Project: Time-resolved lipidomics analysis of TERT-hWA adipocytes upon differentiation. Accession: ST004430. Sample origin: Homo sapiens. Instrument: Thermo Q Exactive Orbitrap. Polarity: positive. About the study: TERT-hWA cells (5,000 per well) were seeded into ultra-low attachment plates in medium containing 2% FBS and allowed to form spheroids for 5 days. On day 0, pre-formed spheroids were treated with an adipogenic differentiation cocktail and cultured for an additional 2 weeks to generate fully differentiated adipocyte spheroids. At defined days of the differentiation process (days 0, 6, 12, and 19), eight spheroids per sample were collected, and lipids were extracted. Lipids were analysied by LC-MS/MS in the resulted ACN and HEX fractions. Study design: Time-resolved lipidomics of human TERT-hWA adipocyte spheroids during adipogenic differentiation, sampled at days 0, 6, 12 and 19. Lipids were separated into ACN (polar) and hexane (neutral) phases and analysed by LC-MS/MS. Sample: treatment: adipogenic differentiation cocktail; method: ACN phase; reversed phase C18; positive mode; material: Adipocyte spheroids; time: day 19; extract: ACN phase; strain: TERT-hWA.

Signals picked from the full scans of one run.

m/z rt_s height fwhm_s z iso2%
408.7814 73 4.3e4 40 - -
326.2691 73 4.2e4 35 - -
458.7091 73 4.0e4 16 - -
370.2957 73 3.8e4 61 - -
376.2699 73 3.8e4 14 - -
308.2222 73 3.5e4 32 - -
374.2904 73 2.4e4 24 - -
280.8381 76 1.4e5 51 - -
475.2918 76 9.2e4 16 - -
282.8351 76 8.0e4 45 - -
329.2088 76 7.0e4 30 - -
316.2486 76 6.8e4 38 - -
270.2431 76 6.5e4 16 - -
283.2268 76 5.4e4 45 - -
396.7554 76 5.2e4 22 - -
254.2482 76 5.0e4 19 - -
420.2579 76 4.7e4 11 - -
292.2262 76 4.5e4 27 - -
406.7844 76 4.3e4 32 - -
350.8224 76 4.2e4 396 - -
332.2436 76 4.0e4 38 - -
346.2591 76 3.6e4 38 - -
263.2009 76 3.1e4 32 - -
386.2908 76 3.0e4 24 - -
266.1391 76 2.5e4 96 - -
285.1852 79 1.3e5 19 - -
257.0998 79 1.2e5 11 - -
271.1696 79 1.1e5 11 - -
365.2782 79 9.2e4 11 - -
330.2642 79 7.7e4 46 - -
328.2482 79 6.8e4 35 - -
330.2429 79 6.3e4 8 - -
257.2114 79 5.9e4 19 - -
317.3166 79 3.5e4 32 - -
388.3062 79 2.9e4 32 - -
466.7408 79 2.8e4 22 - -
425.3672 79 2.6e4 27 - -
325.2365 79 2.3e4 24 - -
565.3542 81 1.3e5 8 2 -
325.2001 81 1.2e5 16 - -
587.3673 81 9.4e4 11 - -
370.2592 81 8.3e4 19 - -
350.2693 81 8.0e4 29 - -
323.2208 81 7.9e4 19 - -
305.2110 81 5.7e4 30 - -
543.3415 84 1.2e5 11 - -
521.3281 84 9.3e4 11 - -
337.2359 84 7.6e4 41 - -
356.2433 84 6.7e4 30 - -
368.2802 84 6.6e4 19 - -
278.8936 84 6.2e4 128 - -
271.2060 84 3.2e4 40 - -
422.7699 84 2.9e4 64 - -
336.8518 84 2.6e4 40 - -
474.7728 84 2.1e4 24 - -
499.3150 87 9.4e4 8 - -
287.2008 87 9.2e4 30 - -
376.3064 87 8.0e4 13 - -
316.2850 87 6.5e4 35 - -
332.2589 87 6.4e4 19 - -
253.1626 87 5.1e4 11 - -
370.2017 87 5.0e4 11 - -
358.2955 87 4.5e4 64 - -
346.2956 87 3.9e4 35 - -
424.7668 87 2.1e4 11 - -
466.2937 89 1.0e5 13 - -
293.2102 89 8.8e4 38 - -
348.8256 89 7.1e4 308 - -
328.2850 89 5.2e4 88 - -
366.3009 89 4.4e4 56 - -
352.2484 89 3.2e4 22 - -
365.1365 92 1.8e5 11 - -
384.2751 92 1.2e5 13 - -
277.1802 92 1.2e5 11 - -
291.1953 92 5.9e4 13 - -
271.1156 92 4.8e4 13 - -
364.2848 92 4.8e4 16 - -
278.2119 92 3.1e4 11 - -
352.8246 92 2.4e4 53 - -
309.2421 92 2.2e4 13 - -
339.2168 95 1.1e5 11 - -
382.2592 95 1.0e5 11 - -
286.2744 95 4.1e4 83 - -
321.2051 95 3.1e4 16 - -
390.3219 95 2.8e4 24 - -
280.8907 95 2.3e4 45 - -
253.1436 95 2.2e4 27 - -
358.3429 97 1.5e5 8 - -
307.1885 97 1.3e5 13 - -
265.2166 97 1.2e5 13 - -
310.2744 97 8.9e4 11 - -
378.3219 97 5.5e4 11 - -
255.1784 97 2.5e4 11 - -
360.2384 97 2.0e4 21 - -
344.1861 100 1.6e5 8 - -
294.2430 100 1.1e5 10 - -
251.2008 100 9.7e4 21 - -
415.1065 100 7.3e4 10 - -
425.1354 100 6.8e4 13 - -
305.2471 100 6.1e4 16 - -
477.0971 100 5.3e4 10 - -
499.0792 100 5.1e4 10 - -
398.1745 100 4.8e4 10 - -
496.2680 100 4.5e4 10 - -
261.2217 100 4.5e4 19 - -
483.0941 100 4.1e4 10 - -
364.3059 100 3.1e4 75 - -
339.2525 100 2.5e4 59 - -
290.1349 100 2.5e4 59 - -
296.8632 100 2.2e4 26 - -
288.2537 103 1.1e5 11 - -
372.2748 103 1.0e5 11 - -
368.3164 103 7.5e4 24 - -
412.3064 103 4.3e4 19 - -
493.1230 103 3.7e4 10 - -
380.2233 103 3.2e4 10 - -
290.2331 103 2.7e4 27 - -
420.8122 103 2.5e4 27 - -
396.3117 103 2.3e4 21 - -
273.8616 103 2.2e4 48 - -
402.3221 103 2.1e4 24 - -
620.4379 105 1.8e5 11 - -
664.4642 105 1.5e5 11 - -
343.2594 105 9.0e4 13 - -
294.2643 105 8.3e4 13 - -
314.3057 105 5.1e4 85 - -
660.4900 105 4.0e4 11 - -
416.3379 105 3.3e4 19 - -
257.2114 105 2.1e4 21 - -
386.3271 105 2.0e4 21 - -
489.3590 108 1.5e5 13 - -
416.2683 108 1.4e5 8 - -
507.3699 108 1.2e5 11 - -
572.4376 108 6.4e4 11 - -
616.4639 108 5.7e4 11 - -
345.2402 108 3.8e4 45 - -
284.9615 108 2.6e4 53 - -
365.3461 108 2.6e4 21 - -
548.3472 111 1.8e5 8 - -
460.2945 111 1.8e5 11 - -
485.3566 111 1.4e5 11 - -
528.4115 111 1.0e5 11 - -
289.2164 111 7.2e4 51 - -
346.8805 111 5.1e4 187 - -
334.2744 111 4.0e4 45 - -
536.1663 111 3.8e4 126 - -
273.2213 111 3.4e4 53 - -
432.7987 111 3.3e4 182 - -
285.1311 111 3.2e4 11 - -
300.8224 111 2.6e4 64 - -
394.2959 111 2.5e4 29 - -
342.8290 111 2.3e4 24 - -
472.8275 111 2.2e4 24 - -
352.2850 113 1.7e5 11 - -
288.9222 113 1.3e5 254 - -
262.8882 113 1.2e5 216 - -
342.1680 113 1.1e5 8 - -
310.2016 113 1.1e5 11 - -
265.1439 113 8.8e4 16 - -
352.2485 113 8.6e4 11 - -
307.2265 113 7.6e4 11 - -
380.2800 113 7.0e4 13 - -
362.8661 113 6.0e4 123 - -
414.8684 113 4.4e4 190 - -
366.2642 113 4.3e4 24 - -
399.1786 113 4.2e4 16 - -
338.2325 113 3.8e4 13 - -
404.8202 113 3.6e4 187 - -
746.5277 113 3.4e4 13 - -
273.1388 113 2.5e4 91 - -
408.3329 113 2.4e4 19 - -
537.1673 113 2.1e4 35 - -
616.8164 113 2.1e4 16 - -
504.7855 113 2.1e4 13 - -
416.3742 113 2.0e4 13 - -
820.6005 116 1.8e5 8 - -
484.3851 116 1.2e5 11 - -
281.1732 116 1.0e5 11 - -
318.3007 116 7.5e4 11 - -
364.8106 116 6.4e4 230 - -
702.5012 116 5.4e4 13 - -
276.2174 116 5.4e4 13 - -
374.3270 116 3.4e4 80 - -
420.8251 116 2.7e4 56 - -
318.2431 118 1.8e5 11 - -
440.3590 118 1.4e5 16 - -
320.2585 118 9.1e4 16 - -
658.4749 118 6.1e4 13 - -
362.8534 118 5.2e4 238 - -
322.2737 118 3.6e4 37 - -
294.8786 118 3.2e4 109 - -
400.3065 121 1.5e5 11 - -
396.3327 121 1.4e5 13 - -
614.4482 121 1.1e5 11 - -
428.3383 121 4.1e4 11 - -
296.2587 121 3.8e4 29 - -
488.7987 121 2.1e4 40 - -
570.4224 124 1.6e5 11 1 -
398.2907 124 1.1e5 21 - -
372.3112 124 5.9e4 27 - -
271.2271 124 3.7e4 96 - -
426.3221 126 1.6e5 11 - -
352.3062 126 1.5e5 16 - -
335.2790 126 4.3e4 43 - -
429.1221 126 3.8e4 13 - -
370.3321 126 2.8e4 61 - -
580.4170 126 2.7e4 16 - -
317.2098 126 2.3e4 16 - -
722.5059 129 1.6e5 13 - -
305.2690 129 1.4e5 16 - -
371.1632 129 1.3e5 19 1 -
439.1510 129 4.7e4 13 - -
340.2849 129 4.4e4 72 - -
491.1129 129 4.2e4 16 - -
536.3906 129 3.6e4 32 - -
507.1386 129 3.5e4 11 - -
558.4034 129 3.2e4 24 - -
311.1791 129 3.1e4 11 - -
394.2392 129 2.9e4 11 - -
390.2856 132 1.3e5 16 - -
418.2594 132 1.1e5 8 - -
367.2097 132 7.4e4 11 - -
362.2541 132 5.9e4 16 - -
310.8511 132 3.7e4 147 - -
388.2551 132 2.4e4 35 - -
305.2462 132 2.2e4 37 - -
420.8118 132 2.1e4 64 - -
602.4296 132 2.0e4 11 - -
360.2382 132 1.9e4 16 - -
280.2484 132 1.8e4 48 - -
329.2113 135 1.9e5 11 - -
389.1123 135 1.6e5 8 - -
284.8701 135 1.2e5 257 - -
356.9098 135 7.3e4 294 - -
568.3408 135 6.8e4 11 - -
253.2163 135 5.3e4 22 - -
340.2485 135 5.0e4 19 - -
466.3747 135 5.0e4 11 - -
378.8386 135 4.1e4 168 - -
338.2323 135 3.9e4 11 - -
298.2744 135 3.6e4 69 - -
391.1079 135 3.5e4 11 - -
374.2900 135 3.3e4 24 - -
293.1738 135 3.0e4 56 - -
393.2866 135 2.8e4 77 - -
267.2320 135 2.7e4 117 - -
386.3271 135 2.7e4 29 - -
426.8015 135 2.1e4 48 - -
269.2092 137 1.4e5 13 - -
261.2427 137 1.3e5 16 - -
422.3483 137 1.2e5 13 - -
258.2795 137 1.1e5 16 - -
342.3006 137 9.4e4 101 - -
278.2693 137 7.6e4 21 - -
368.2800 137 6.7e4 13 - -
294.8660 137 6.4e4 224 - -
291.2319 137 3.1e4 59 - -
307.3039 137 2.8e4 13 - -
481.3575 137 1.9e4 37 - -
261.2216 137 1.8e4 22 - -
376.2851 140 1.5e5 16 - -
313.2160 140 6.4e4 16 - -
470.3511 140 4.6e4 50 - -
542.4269 140 3.7e4 19 - -
368.8099 140 2.7e4 88 - -
283.8902 140 2.4e4 35 - -
378.3219 143 1.4e5 11 - -
573.3045 143 1.3e5 8 - -
306.8520 143 1.2e5 295 - -
507.3697 143 1.1e5 11 - -
350.2905 143 6.3e4 13 - -
420.2602 143 5.0e4 19 - -
258.2431 143 4.7e4 10 - -
436.7978 143 2.8e4 109 - -
500.7866 143 2.1e4 21 - -
260.1496 143 1.7e4 19 - -
485.3571 145 1.2e5 16 - -
544.3409 145 1.0e5 13 1 -
764.5163 145 9.9e4 10 - -
318.2641 145 6.1e4 13 - -
498.4008 145 4.3e4 19 - -
334.2953 145 4.2e4 26 - -
514.3770 145 4.1e4 37 2 -
492.3647 145 3.7e4 37 - -
448.3385 145 3.4e4 35 - -
372.3478 145 3.3e4 13 - -
382.8375 145 3.1e4 104 - -
348.2890 145 2.3e4 27 - -
406.2450 145 2.2e4 32 - -
430.8543 145 2.1e4 45 - -
463.3433 148 1.5e5 10 - -
720.4899 148 8.5e4 10 - -
480.3539 148 7.6e4 150 - -
530.4056 148 7.2e4 10 - -
429.3191 148 7.0e4 10 - -
323.2205 148 5.4e4 27 - -
454.3747 148 5.2e4 13 - -
394.2963 148 3.5e4 13 - -
366.2640 148 2.5e4 13 - -
441.3307 151 1.3e5 10 - -
502.2936 151 1.1e5 13 - -
418.2954 151 8.3e4 8 - -
584.4380 151 6.2e4 10 - -
790.5893 151 2.8e4 59 - -
400.1681 151 1.9e4 18 - -
634.8018 151 1.8e4 26 - -
419.3170 153 1.7e5 11 - -
820.6001 153 1.1e5 13 - -
409.3723 153 9.4e4 16 - -
324.2900 153 9.2e4 18 - -
570.3568 153 8.6e4 16 1 -
369.3478 153 7.2e4 16 - -
336.2905 153 5.5e4 48 - -
309.2041 153 4.9e4 21 - -
346.2730 153 4.2e4 32 - -
410.3483 153 3.9e4 16 - -
412.3065 153 3.6e4 19 - -
293.2478 153 3.2e4 45 - -
336.2385 153 2.1e4 29 - -
776.5740 156 1.7e5 13 - -
353.2668 156 1.6e5 11 - -
540.4116 156 8.8e4 11 - -
376.3425 156 7.5e4 8 - -
397.2943 156 6.7e4 11 - -
356.3891 156 6.2e4 18 - -
430.8412 156 5.6e4 308 - -
366.3219 156 3.0e4 16 - -
350.3060 156 2.6e4 35 - -
520.3409 158 1.2e5 21 1 -
368.3163 158 7.6e4 16 - -
385.1787 158 5.6e4 21 - -
341.2667 158 4.7e4 11 - -
478.2931 158 3.0e4 13 - -
311.2208 158 3.0e4 21 - -
306.2643 158 2.7e4 34 - -
432.8377 158 2.3e4 32 - -
496.3851 161 1.2e5 11 - -
504.3066 161 7.8e4 13 - -
413.3743 161 6.9e4 13 - -
390.2983 161 6.0e4 16 - -
352.2485 161 5.2e4 13 - -
453.1666 161 2.6e4 16 - -
454.3292 161 2.3e4 37 - -
408.2597 161 1.9e4 32 - -
350.2545 161 1.8e4 40 - -
331.2245 164 1.8e5 13 - -
380.2799 164 7.8e4 16 - -
424.8975 164 6.6e4 313 - -
482.8560 164 3.5e4 176 - -
276.2618 164 3.0e4 19 - -
307.1905 164 2.8e4 19 - -
313.1622 164 1.9e4 16 - -
326.2693 166 1.6e5 13 - -
298.3472 166 4.7e4 158 - -
285.2427 166 3.5e4 43 - -
307.8571 166 2.8e4 120 - -
302.2692 166 2.2e4 29 - -
352.2850 166 2.1e4 32 - -
452.3585 169 1.3e5 13 - -
532.3521 169 8.8e4 8 - -
515.3846 169 6.6e4 11 - -
516.3893 169 3.7e4 16 - -
486.7981 169 2.8e4 109 - -
366.8072 169 2.3e4 104 - -
295.1519 169 2.2e4 35 - -
267.1207 169 1.9e4 11 - -
426.8021 169 1.8e4 21 - -
452.3377 172 1.1e5 139 - -
508.3416 172 6.2e4 16 - -
472.3642 172 3.2e4 16 - -
446.8265 172 2.8e4 158 - -
430.2652 172 2.3e4 16 - -
283.1906 172 2.2e4 34 - -
515.8927 172 2.0e4 13 - -
466.3299 174 6.8e4 19 - -
344.3163 174 6.5e4 40 - -
546.3569 174 5.2e4 13 - -
418.3534 174 4.2e4 11 - -
395.2773 174 3.6e4 11 - -
462.1473 174 2.2e4 59 - -
422.7696 174 2.1e4 35 - -
269.1751 174 2.0e4 16 - -
408.3325 177 1.5e5 13 - -
378.3006 177 6.8e4 13 - -
299.2584 177 5.2e4 78 - -
315.2322 177 5.2e4 13 - -
746.5631 177 4.5e4 64 - -
380.1990 177 4.2e4 91 - -
436.3640 177 3.8e4 13 - -
321.2407 177 3.3e4 32 - -
428.3377 177 3.1e4 11 - -
402.3584 180 1.8e5 13 - -
702.5378 180 5.7e4 88 1 -
394.3174 180 5.3e4 11 - -
500.7866 180 2.1e4 16 - -
399.3587 182 1.5e5 11 - -
372.3477 182 5.3e4 16 - -
659.5144 182 3.7e4 96 - -
422.3475 182 3.6e4 24 - -
400.3423 182 3.4e4 24 - -
